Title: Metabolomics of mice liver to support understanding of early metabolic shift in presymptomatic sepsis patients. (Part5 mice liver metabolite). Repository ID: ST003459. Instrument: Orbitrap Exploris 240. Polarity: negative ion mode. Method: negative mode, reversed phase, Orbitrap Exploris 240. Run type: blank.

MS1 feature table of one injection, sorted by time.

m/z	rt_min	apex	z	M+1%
236.920	9.63	2.9e4	-	-
257.905	9.63	2.3e4	-	-
749.438	9.65	5.6e4	-	-
266.896	9.65	4.5e4	-	-
189.940	9.65	3.3e4	-	-
261.881	9.65	3.0e4	-	-
130.939	9.65	2.4e4	-	-
343.893	9.66	3.1e4	-	-
608.735	9.66	2.5e4	-	-
206.855	9.67	5.0e4	-	-
173.876	9.68	3.3e4	-	-
248.922	9.68	3.2e4	-	-
524.775	9.69	5.1e4	-	-
738.767	9.69	4.5e4	-	-
319.890	9.69	2.8e4	-	-
187.098	9.69	2.7e4	-	-
172.894	9.70	4.3e4	-	-
146.884	9.70	3.6e4	-	-
156.895	9.70	3.0e4	-	-
550.800	9.70	2.9e4	-	-
102.934	9.71	7.9e4	-	-
384.935	9.71	5.2e4	-	-
744.784	9.71	3.5e4	-	-
75.009	9.71	3.0e4	-	-
209.929	9.71	2.5e4	-	-
202.929	9.71	2.4e4	-	-
246.908	9.72	3.0e4	-	-
186.853	9.72	3.0e4	-	-
209.918	9.73	3.8e4	-	-
203.074	9.73	3.3e4	-	-
611.718	9.73	3.3e4	-	-
260.917	9.74	4.8e4	-	-
355.849	9.74	4.2e4	-	-
184.890	9.74	3.2e4	-	-
256.920	9.74	2.4e4	-	-
476.830	9.76	5.5e4	-	-
394.818	9.76	3.4e4	-	-
766.695	9.76	3.3e4	-	-
117.000	9.76	2.9e4	-	-
493.819	9.76	2.7e4	-	-
519.778	9.77	3.4e4	-	-
518.832	9.77	3.3e4	-	-
365.884	9.77	3.0e4	-	-
306.908	9.77	3.0e4	-	-
464.803	9.78	3.8e4	-	-
320.834	9.78	3.7e4	-	-
290.890	9.78	3.3e4	-	-
594.838	9.78	3.0e4	-	-
690.748	9.78	3.0e4	-	-
244.884	9.78	2.4e4	-	-
422.230	9.78	2.3e4	-	-
149.004	9.79	3.7e4	-	-
455.787	9.79	3.4e4	-	-
384.874	9.79	3.4e4	-	-
262.858	9.79	2.9e4	-	-
678.796	9.79	2.9e4	-	-
342.854	9.80	4.2e4	-	-
274.960	9.80	3.8e4	-	-
131.944	9.80	3.5e4	-	-
224.909	9.80	3.5e4	-	-
236.879	9.80	3.5e4	-	-
165.894	9.80	3.0e4	-	-
179.903	9.80	2.7e4	-	-
402.851	9.80	2.6e4	-	-
138.899	9.80	2.4e4	-	-
155.897	9.81	4.9e4	-	-
325.907	9.81	3.2e4	-	-
102.933	9.82	7.3e4	-	-
178.961	9.82	3.2e4	-	-
353.212	9.82	3.0e4	-	-
187.873	9.82	2.8e4	-	-
398.887	9.82	2.6e4	-	-
482.811	9.82	2.5e4	-	-
293.179	9.83	3.6e4	-	-
350.858	9.83	3.3e4	-	-
284.878	9.83	3.2e4	-	-
339.858	9.83	2.6e4	-	-
582.881	9.83	2.3e4	-	-
321.872	9.83	2.2e4	-	-
778.711	9.84	3.8e4	-	-
550.800	9.84	3.5e4	-	-
333.864	9.84	3.3e4	-	-
617.768	9.84	3.2e4	-	-
181.907	9.84	2.6e4	-	-
236.920	9.84	2.5e4	-	-
377.891	9.84	2.3e4	-	-
294.869	9.85	4.9e4	-	-
342.824	9.85	2.7e4	-	-
294.880	9.86	4.4e4	-	-
339.838	9.86	2.8e4	-	-
232.840	9.86	2.7e4	-	-
102.933	9.88	7.2e4	-	-
266.896	9.88	3.9e4	-	-
748.724	9.88	3.6e4	-	-
320.834	9.88	3.5e4	-	-
679.705	9.88	3.2e4	-	-
235.827	9.88	3.0e4	-	-
330.827	9.88	2.5e4	-	-
604.792	9.89	5.0e4	-	-
128.871	9.89	4.4e4	-	-
407.879	9.89	3.6e4	-	-
156.895	9.89	3.3e4	-	-
130.984	9.89	3.0e4	-	-
218.868	9.90	3.3e4	-	-
494.815	9.90	3.0e4	-	-
624.755	9.91	4.2e4	-	-
530.793	9.91	3.3e4	-	-
616.768	9.91	2.9e4	-	-
240.855	9.91	2.6e4	-	-
260.902	9.91	2.4e4	-	-
218.952	9.92	3.0e4	-	-
657.717	9.92	2.5e4	-	-
192.891	9.92	2.4e4	-	-
793.691	9.93	4.9e4	-	-
355.850	9.93	3.3e4	-	-
744.785	9.93	3.1e4	-	-
100.936	9.93	3.0e4	-	-
672.781	9.94	3.7e4	-	-
324.908	9.94	3.1e4	-	-
488.808	9.94	2.7e4	-	-
756.740	9.96	3.1e4	-	-
654.806	9.97	4.3e4	-	-
203.074	9.97	3.5e4	-	-
608.736	9.97	3.3e4	-	-
186.853	9.97	3.2e4	-	-
119.033	9.97	3.0e4	-	-
576.862	9.99	5.1e4	-	-
100.953	9.99	3.1e4	-	-
517.780	9.99	3.0e4	-	-
321.872	9.99	2.9e4	-	-
244.884	9.99	2.8e4	-	-
538.826	9.99	2.8e4	-	-
214.880	9.99	2.7e4	-	-
174.961	9.99	2.7e4	-	-
288.936	10.00	5.1e4	-	-
384.874	10.00	4.2e4	-	-
204.974	10.00	4.0e4	-	-
474.781	10.00	3.7e4	-	-
261.881	10.00	3.3e4	-	-
324.846	10.00	3.1e4	-	-
141.936	10.00	2.9e4	-	-
86.947	10.00	2.8e4	-	-
159.887	10.01	3.6e4	-	-
690.750	10.01	3.5e4	-	-
299.824	10.01	3.2e4	-	-
189.940	10.01	3.0e4	-	-
199.894	10.01	2.9e4	-	-
236.920	10.01	2.7e4	-	-
305.910	10.01	2.5e4	-	-
305.870	10.02	3.6e4	-	-
171.947	10.02	3.3e4	-	-
143.914	10.02	2.8e4	-	-
209.929	10.02	2.7e4	-	-
102.934	10.03	7.1e4	-	-
485.131	10.03	6.6e4	-	-
475.175	10.03	5.1e4	-	-
174.952	10.03	4.0e4	-	-
451.808	10.03	3.7e4	-	-
112.988	10.04	5.7e4	-	-
294.954	10.04	4.6e4	-	-
689.093	10.04	4.4e4	-	-
308.864	10.04	4.2e4	-	-
766.694	10.04	3.2e4	-	-
147.942	10.04	3.0e4	-	-
136.906	10.04	2.9e4	-	-
582.880	10.04	2.8e4	-	-
146.942	10.04	2.7e4	-	-
152.978	10.04	2.6e4	-	-
390.098	10.05	7.4e4	-	-
341.076	10.05	7.1e4	-	-
380.070	10.05	5.8e4	-	-
530.868	10.05	5.4e4	-	-
370.041	10.05	5.4e4	-	-
553.118	10.05	4.2e4	-	-
123.911	10.05	2.7e4	-	-
376.118	10.06	4.4e4	-	-
342.854	10.06	3.8e4	-	-
330.899	10.06	3.7e4	-	-
426.103	10.06	3.7e4	-	-
248.922	10.06	3.4e4	-	-
179.903	10.06	3.1e4	-	-
679.704	10.07	3.6e4	-	-
414.851	10.07	3.1e4	-	-
602.765	10.07	2.9e4	-	-
403.849	10.07	2.6e4	-	-
328.890	10.07	2.6e4	-	-
218.952	10.08	3.6e4	-	-
292.883	10.08	3.0e4	-	-
517.780	10.08	2.9e4	-	-
790.695	10.08	2.7e4	-	-
314.848	10.08	2.7e4	-	-
494.815	10.08	2.6e4	-	-
145.924	10.10	1.0e5	-	-
284.878	10.10	3.7e4	-	-
176.949	10.10	3.3e4	-	-
165.894	10.10	2.7e4	-	-
591.762	10.11	3.7e4	-	-
437.814	10.11	3.6e4	-	-
244.884	10.11	2.7e4	-	-
232.840	10.11	2.5e4	-	-
